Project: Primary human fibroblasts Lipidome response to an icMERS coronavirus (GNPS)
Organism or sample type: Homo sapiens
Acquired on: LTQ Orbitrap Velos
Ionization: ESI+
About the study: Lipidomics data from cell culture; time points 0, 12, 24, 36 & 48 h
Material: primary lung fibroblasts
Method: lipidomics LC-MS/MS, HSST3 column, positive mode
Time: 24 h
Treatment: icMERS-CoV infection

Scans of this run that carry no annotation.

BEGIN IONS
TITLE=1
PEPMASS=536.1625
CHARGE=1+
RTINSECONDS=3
149.0446 50
167.0552 13
221.0839 10
223.0631 10
281.0508 58
299.0614 100
341.0172 8
344.9756 19
359.0281 16
415.0359 46
END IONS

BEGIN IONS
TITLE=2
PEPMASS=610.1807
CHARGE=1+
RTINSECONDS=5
149.0446 15
221.0838 24
239.0944 16
281.0507 12
285.0093 27
299.0613 19
355.0693 100
400.9841 10
415.0358 11
418.9948 8
END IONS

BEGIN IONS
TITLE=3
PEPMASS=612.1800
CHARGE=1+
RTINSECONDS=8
149.0447 65
221.0838 56
239.0944 35
285.0091 84
287.0062 70
299.0610 40
301.0583 32
355.0695 54
356.0696 37
357.0669 100
END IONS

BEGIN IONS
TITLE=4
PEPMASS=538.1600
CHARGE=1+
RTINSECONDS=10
149.0448 85
151.0415 23
281.0511 46
282.0517 25
283.0482 53
299.0616 82
300.0620 37
301.0587 100
346.9739 28
417.0346 85
END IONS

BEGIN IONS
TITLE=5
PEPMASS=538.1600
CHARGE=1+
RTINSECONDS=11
281.0614 7
282.0416 4
283.0447 10
504.4765 3
505.1530 34
519.9996 4
521.1786 100
END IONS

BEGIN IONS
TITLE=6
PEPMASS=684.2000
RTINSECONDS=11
149.0446 24
221.0838 36
225.0424 28
239.0944 24
285.0094 14
299.0615 21
341.0172 53
355.0692 96
359.0280 100
429.0881 98
END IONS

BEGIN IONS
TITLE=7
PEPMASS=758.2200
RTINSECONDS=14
149.0447 51
221.0840 30
225.0425 23
281.0510 64
299.0616 100
341.0174 32
355.0695 54
359.0283 67
415.0359 57
429.0883 31
END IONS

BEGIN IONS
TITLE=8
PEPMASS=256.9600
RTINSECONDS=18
95.0858 50
116.9544 48
141.8929 52
151.0017 57
154.9962 48
178.8799 52
182.8138 59
198.0429 48
233.8998 100
END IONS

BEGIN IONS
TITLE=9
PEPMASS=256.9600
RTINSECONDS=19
193.1322 13
197.1447 22
203.1920 14
211.2199 49
213.1446 30
215.0737 25
221.0276 15
238.2383 37
239.1144 100
240.2899 22
END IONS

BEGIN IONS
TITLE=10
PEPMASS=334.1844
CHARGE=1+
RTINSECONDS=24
99.0009 32
115.0853 21
157.0604 20
169.0597 43
271.1950 28
289.3129 35
290.1252 22
299.2669 59
316.2141 80
317.2241 100
END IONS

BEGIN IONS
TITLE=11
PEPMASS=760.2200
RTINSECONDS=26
149.0444 100
221.0839 42
239.0939 38
281.0505 58
299.0608 93
301.0579 46
341.0167 44
359.0270 61
361.0255 42
417.0348 34
END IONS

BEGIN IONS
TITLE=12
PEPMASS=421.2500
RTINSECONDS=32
279.3250 11
331.1805 11
367.6522 16
375.3448 15
376.3294 67
385.4433 17
392.4430 13
403.3304 100
404.1974 37
405.0561 14
END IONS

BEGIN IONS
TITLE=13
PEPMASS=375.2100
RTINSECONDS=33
179.1840 23
263.0538 34
313.3084 28
315.0967 37
331.1717 29
357.2110 100
358.0857 69
359.1657 38
360.2328 19
366.2362 22
END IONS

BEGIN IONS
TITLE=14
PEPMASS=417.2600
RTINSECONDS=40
123.0014 28
343.0920 33
354.2382 30
357.1487 73
358.0163 53
373.0373 49
374.1171 39
382.2851 35
399.0809 100
400.0874 72
END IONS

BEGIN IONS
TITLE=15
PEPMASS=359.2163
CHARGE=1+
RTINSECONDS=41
271.1092 18
285.1561 13
299.1156 36
300.0464 14
301.1213 17
313.1436 16
314.7680 18
323.2628 14
341.1036 100
342.1231 54
END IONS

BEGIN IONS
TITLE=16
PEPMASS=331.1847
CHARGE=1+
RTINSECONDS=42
252.9862 76
255.0419 59
259.0089 12
269.2450 17
275.2300 11
287.0710 27
287.9594 12
295.1668 12
313.1804 100
314.2641 21
END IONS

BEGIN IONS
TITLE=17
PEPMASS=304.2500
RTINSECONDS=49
169.2077 11
244.1282 17
246.3060 16
259.2088 8
260.0104 8
261.0117 10
262.1653 12
269.1441 35
286.1822 46
287.2205 100
END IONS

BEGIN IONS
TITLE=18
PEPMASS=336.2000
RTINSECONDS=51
131.0380 19
183.1629 8
256.1217 9
262.2610 16
265.2932 11
277.1405 32
278.2271 9
301.0891 39
318.0009 61
319.1428 100
END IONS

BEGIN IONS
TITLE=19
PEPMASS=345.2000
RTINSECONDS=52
213.1469 14
255.1589 12
262.9510 13
271.2135 33
279.3013 14
285.1950 12
299.2579 13
301.0109 24
327.2009 100
328.1849 27
END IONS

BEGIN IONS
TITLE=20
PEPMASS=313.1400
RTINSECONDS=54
129.0508 25
201.1370 11
209.0999 14
251.0939 13
253.2391 21
255.2305 29
267.1591 13
272.0548 17
295.2117 100
296.1168 16
END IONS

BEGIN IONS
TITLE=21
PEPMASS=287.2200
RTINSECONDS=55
128.9656 13
171.1423 15
177.0522 100
178.0247 17
223.1638 13
241.1061 19
242.8387 15
251.2458 17
269.1892 67
270.1171 30
END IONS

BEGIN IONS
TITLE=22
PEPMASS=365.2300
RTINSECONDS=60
127.0227 7
248.2470 9
267.1940 9
305.1590 14
307.1361 10
319.3562 12
321.0330 22
329.4036 8
347.1755 100
348.0658 19
END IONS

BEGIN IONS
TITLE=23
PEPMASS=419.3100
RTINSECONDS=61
127.0985 62
275.0696 100
293.2250 39
359.0139 28
361.2232 18
374.2743 17
375.1558 23
384.1452 15
401.3933 49
402.1551 25
END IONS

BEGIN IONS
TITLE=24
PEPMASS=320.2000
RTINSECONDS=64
99.0453 13
115.0422 23
171.1671 20
234.9330 24
257.2257 27
260.1707 31
279.2738 13
285.2003 17
302.1021 95
303.1563 100
END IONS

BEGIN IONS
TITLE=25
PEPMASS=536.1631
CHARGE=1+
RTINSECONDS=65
149.0449 52
167.0554 16
221.0842 10
223.0635 11
281.0511 62
299.0618 100
341.0176 8
344.9762 21
359.0286 17
415.0365 47
END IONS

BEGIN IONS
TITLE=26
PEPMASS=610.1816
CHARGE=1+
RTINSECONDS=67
149.0447 15
221.0839 24
239.0945 17
281.0508 12
285.0093 27
299.0614 21
355.0695 100
400.9843 10
415.0361 10
418.9949 7
END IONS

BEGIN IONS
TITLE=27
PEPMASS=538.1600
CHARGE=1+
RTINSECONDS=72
149.0446 77
167.0552 23
281.0509 48
283.0479 56
299.0613 81
300.0620 40
301.0584 100
346.9738 23
361.0253 23
417.0341 78
END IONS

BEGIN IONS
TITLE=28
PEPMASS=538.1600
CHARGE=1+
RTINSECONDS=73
281.0451 7
282.0459 5
283.0540 11
505.1743 33
520.0827 7
521.1837 100
521.7837 3
END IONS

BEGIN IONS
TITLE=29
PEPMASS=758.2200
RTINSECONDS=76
149.0447 48
221.0836 34
225.0427 22
281.0507 53
299.0615 100
341.0175 31
355.0694 52
359.0281 66
415.0361 61
429.0884 29
END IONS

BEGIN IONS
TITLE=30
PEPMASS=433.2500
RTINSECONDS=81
208.9926 6
210.9959 10
318.8947 14
320.8876 100
322.0438 10
322.9499 78
324.0301 8
345.0445 8
415.2064 13
416.2868 13
END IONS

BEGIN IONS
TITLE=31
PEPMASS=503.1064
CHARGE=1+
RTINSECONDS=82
221.1005 11
281.1614 100
341.0666 10
415.1827 21
443.2024 14
445.4075 5
467.1922 7
468.2988 6
485.1598 30
486.4160 13
END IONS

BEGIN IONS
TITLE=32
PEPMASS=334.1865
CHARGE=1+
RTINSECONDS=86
97.0555 51
101.1387 38
113.1165 41
115.1096 35
149.1004 51
169.2069 41
257.2194 33
289.2117 41
316.3057 71
317.2238 100
END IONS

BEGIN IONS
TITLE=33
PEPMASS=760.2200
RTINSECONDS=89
149.0446 100
221.0837 43
225.0427 45
281.0507 55
299.0612 100
300.0616 38
301.0584 44
355.0696 37
359.0278 44
361.0255 47
END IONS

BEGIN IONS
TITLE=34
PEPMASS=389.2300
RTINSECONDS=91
191.1471 13
279.1516 13
326.1641 21
329.2558 15
343.2867 19
345.2652 37
346.1743 10
353.2285 10
371.1710 100
372.1620 87
END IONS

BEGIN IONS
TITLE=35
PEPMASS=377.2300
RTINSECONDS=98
261.2657 13
316.1245 16
317.0433 27
317.8990 13
319.3547 15
333.0483 12
335.1823 12
347.2979 13
359.3204 100
360.2136 16
END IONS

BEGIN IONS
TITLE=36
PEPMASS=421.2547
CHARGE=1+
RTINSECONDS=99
183.1006 13
323.1184 14
358.2616 17
361.0801 39
363.2531 15
364.1161 15
376.4411 41
377.3211 20
403.3053 100
404.2668 26
END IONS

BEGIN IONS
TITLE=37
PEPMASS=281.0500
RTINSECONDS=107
109.0644 2
109.1014 3
123.0800 2
123.1162 2
137.0958 3
212.9354 4
236.9471 3
254.9427 5
265.0197 3
281.0505 100
END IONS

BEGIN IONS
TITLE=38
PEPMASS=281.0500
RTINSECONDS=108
169.1636 8
193.1862 10
221.1941 10
223.2601 6
235.1330 13
237.0532 10
245.2281 11
253.2778 5
263.1435 100
264.1027 23
END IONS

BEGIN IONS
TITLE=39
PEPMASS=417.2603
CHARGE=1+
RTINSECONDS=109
165.1845 13
319.0348 18
357.1687 34
357.9997 10
359.1235 18
372.3524 11
373.0521 18
374.1017 11
399.2349 100
400.1623 25
END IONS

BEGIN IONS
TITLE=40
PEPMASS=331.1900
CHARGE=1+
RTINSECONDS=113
183.1804 11
253.0529 100
254.9736 55
270.9913 22
273.0734 13
284.3566 11
285.2731 20
287.0523 12
313.2092 95
314.2732 14
END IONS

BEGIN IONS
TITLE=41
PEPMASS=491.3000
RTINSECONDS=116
329.1375 14
403.1781 21
419.1280 14
431.1804 15
433.2252 15
446.0729 14
447.0854 18
455.4648 12
473.2766 100
474.2117 35
END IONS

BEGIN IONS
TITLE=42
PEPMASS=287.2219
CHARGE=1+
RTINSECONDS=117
177.1047 100
227.1798 33
231.2107 9
242.0941 8
245.2612 8
255.2421 10
258.0447 7
259.3083 8
269.2084 81
270.1468 17
END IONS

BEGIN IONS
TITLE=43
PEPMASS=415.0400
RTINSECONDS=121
267.2358 17
283.1909 18
317.0112 16
327.0835 38
355.0923 51
356.1217 17
357.1826 25
371.0726 43
397.2565 100
398.3455 27
END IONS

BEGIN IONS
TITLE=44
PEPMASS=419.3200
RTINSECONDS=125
127.1670 73
211.2337 14
275.2819 90
293.2453 33
359.1128 21
374.4068 12
375.1886 18
401.3620 100
402.3638 26
403.3791 19
END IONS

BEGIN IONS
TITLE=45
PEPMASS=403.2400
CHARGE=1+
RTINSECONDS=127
317.1196 20
329.2778 11
343.1164 26
358.2171 12
359.0701 18
367.3776 10
368.3160 17
384.3369 11
385.2405 100
386.4048 29
END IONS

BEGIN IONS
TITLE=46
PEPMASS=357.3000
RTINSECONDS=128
115.0380 38
227.2223 26
245.1284 49
269.1609 26
297.2021 31
311.3138 15
315.0700 13
321.2739 13
339.1499 100
340.1737 20
END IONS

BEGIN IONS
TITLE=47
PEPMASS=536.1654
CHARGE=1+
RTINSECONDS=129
149.0448 51
167.0553 15
221.0840 11
223.0633 10
281.0510 59
299.0616 100
341.0176 9
344.9760 20
359.0283 17
415.0362 46
END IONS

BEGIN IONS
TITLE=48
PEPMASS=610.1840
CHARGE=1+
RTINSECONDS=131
149.0448 17
221.0840 24
239.0945 16
281.0510 13
285.0094 26
299.0616 22
355.0696 100
400.9843 10
415.0360 11
418.9951 7
END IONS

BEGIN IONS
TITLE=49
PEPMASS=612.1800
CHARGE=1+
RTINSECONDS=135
149.0446 73
221.0838 64
285.0093 89
286.0092 34
287.0062 72
299.0613 43
301.0586 40
355.0692 59
356.0701 41
357.0669 100
END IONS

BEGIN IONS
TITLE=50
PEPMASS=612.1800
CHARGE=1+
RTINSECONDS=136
281.1343 4
283.1328 5
355.0749 59
356.1098 45
357.0888 100
371.2196 5
372.1558 4
373.2250 4
579.2722 9
595.2274 5
END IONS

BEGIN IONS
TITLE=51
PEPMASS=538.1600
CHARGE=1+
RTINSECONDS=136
149.0446 83
151.0413 24
167.0552 23
281.0508 44
283.0479 58
299.0613 86
300.0615 39
301.0584 100
346.9735 29
417.0341 81
END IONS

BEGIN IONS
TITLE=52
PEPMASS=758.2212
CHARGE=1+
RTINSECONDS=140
149.0445 59
221.0837 37
225.0424 30
239.0942 20
281.0504 57
299.0612 100
341.0172 36
355.0694 44
359.0276 75
415.0359 52
END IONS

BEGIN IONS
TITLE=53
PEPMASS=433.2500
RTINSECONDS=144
98.9841 100
208.9525 11
210.9495 15
212.9466 2
END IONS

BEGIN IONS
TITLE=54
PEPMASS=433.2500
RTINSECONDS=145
208.9903 10
210.9223 10
318.9634 18
320.1185 5
320.9339 100
321.8817 8
322.9072 78
323.9065 6
415.2030 19
416.2261 10
END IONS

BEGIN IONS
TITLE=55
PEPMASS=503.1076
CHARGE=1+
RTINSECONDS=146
221.1247 17
281.0420 100
341.1930 23
371.2397 7
405.1666 11
415.1364 59
443.1793 15
468.3405 9
485.0890 36
486.1546 15
END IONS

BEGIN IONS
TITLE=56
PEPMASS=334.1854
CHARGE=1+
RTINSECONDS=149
131.0045 16
169.1380 13
244.0697 10
262.0081 22
288.2646 11
289.2977 12
293.0268 11
299.1664 20
316.1907 54
317.1899 100
END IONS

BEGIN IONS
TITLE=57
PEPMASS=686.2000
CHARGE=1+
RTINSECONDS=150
149.0444 43
221.0835 42
341.0163 39
343.0150 46
355.0693 48
357.0670 60
359.0279 78
360.0287 58
361.0250 100
431.0867 42
END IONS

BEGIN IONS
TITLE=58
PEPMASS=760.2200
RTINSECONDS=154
149.0444 48
281.0505 41
299.0609 100
300.0606 33
301.0581 39
355.0686 33
357.0663 31
359.0276 43
415.0348 32
417.0336 46
END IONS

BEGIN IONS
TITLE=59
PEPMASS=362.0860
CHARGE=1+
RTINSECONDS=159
136.0287 100
136.8381 7
139.0505 4
262.2194 3
299.1775 4
326.3080 5
327.1125 8
330.2574 5
344.2449 31
345.1453 20
END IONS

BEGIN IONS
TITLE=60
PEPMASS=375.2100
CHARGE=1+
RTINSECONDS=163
311.1709 8
329.3102 14
330.2181 10
331.2420 14
339.3431 8
340.2087 8
343.2369 26
347.2336 9
357.2039 100
358.1895 34
END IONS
